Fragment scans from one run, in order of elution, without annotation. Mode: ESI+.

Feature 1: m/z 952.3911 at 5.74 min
strong (>30%): 383.1811 916.3431 886.3130 440.2141 898.3120 650.3301
medium (5-30%): 917.3580 887.2610 384.2031 899.3391 801.3151 854.3680 441.1700 771.2480 651.3240 934.3511 837.2811 286.1631

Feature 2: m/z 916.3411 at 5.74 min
strong (>30%): 898.3430 383.2050 899.3690 440.1351
medium (5-30%): 801.3441 854.3320 384.1391 286.1831 650.2660 613.2061 441.3250 897.4150 783.2841 800.3640 855.2390 872.2590 325.1360
weak (<5%): 534.2530

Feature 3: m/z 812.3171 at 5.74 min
strong (>30%): 527.2001 528.2371 510.2740 509.2301 499.1710 396.0921 698.1461 794.3041
medium (5-30%): 285.1381 642.2941 529.1761 500.2310 399.1640 286.1541 482.0980 680.2781 397.1510 400.1591

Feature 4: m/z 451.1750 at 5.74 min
strong (>30%): 423.1690 352.1550
medium (5-30%): 332.1311 304.2010 424.1241 324.1221 387.2131 434.1421 380.1091 353.0851 422.1861
weak (<5%): 247.1210 205.0471 388.1601 305.1851 433.0861 325.0480 286.1841

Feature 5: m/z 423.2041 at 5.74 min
strong (>30%): 349.1360 352.1481 359.2570 324.0811 222.1671 406.1261
medium (5-30%): 202.1881 350.0431 360.1880 166.1181 257.0601 229.9861 304.1031 205.0931 405.1610 285.2401
weak (<5%): 247.0280 407.1461

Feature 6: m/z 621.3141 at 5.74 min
strong (>30%): 603.2551 604.2291 602.2551 585.2220 557.3741 584.2961 606.5731
medium (5-30%): 586.1741 612.7471 506.1660 507.2410 598.0291 555.1741 575.1841 592.3320 594.1940 505.1411 576.2341

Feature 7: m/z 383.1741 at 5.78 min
strong (>30%): 286.1091
medium (5-30%): 287.0670 173.1431 211.1061 116.0911 268.0911 171.0450
weak (<5%): 142.0331 296.1721

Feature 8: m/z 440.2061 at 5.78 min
strong (>30%): 286.1490 325.1641 422.2031
medium (5-30%): 326.1770 268.0751 287.0951 423.2171 383.1601 170.9991 155.0220
weak (<5%): 250.0871 173.1840 297.1411 240.1290

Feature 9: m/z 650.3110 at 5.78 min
strong (>30%): 383.2031 440.2281 535.2500 563.2410 632.3091
medium (5-30%): 441.2301 286.0951 325.1421 564.1721 536.3680 384.1420 633.2690 365.2401 422.2650 552.3561 326.2751
weak (<5%): 553.3290 507.2070

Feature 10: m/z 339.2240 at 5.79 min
strong (>30%): 169.0761 268.1311
medium (5-30%): 225.1301 115.0901 322.1551 254.0630 226.0620 223.1621
weak (<5%): 268.7770 254.7531 195.1200

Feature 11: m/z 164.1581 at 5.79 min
strong (>30%): 136.0271 110.0881
medium (5-30%): 108.0541 122.0821 146.0981 147.0780 96.0711 137.0501
weak (<5%): 118.0761 109.1251 94.1031 119.1040

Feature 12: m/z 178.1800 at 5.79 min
strong (>30%): 150.1381
medium (5-30%): 160.0541 136.1041 151.0961 161.0450 148.1091
weak (<5%): 122.0381 134.0921 96.0430 108.0560 133.0351 84.0340 109.9941 94.9511

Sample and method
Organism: Trichophyton erinacei
Instrument: Orbitrap Fusion
Study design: Culture broth extracts of the dermatophyte Trichophyton erinacei type strain were profiled by LC-MS and molecular networking to detect beta-lactam antibiotics. A pure penicillin G standard was run for comparison.
Material: culture broth extract
Extract: HP-20 resin, acetone eluate
Strain: IMI 101051
Medium: Sabouraud dextrose broth
Project: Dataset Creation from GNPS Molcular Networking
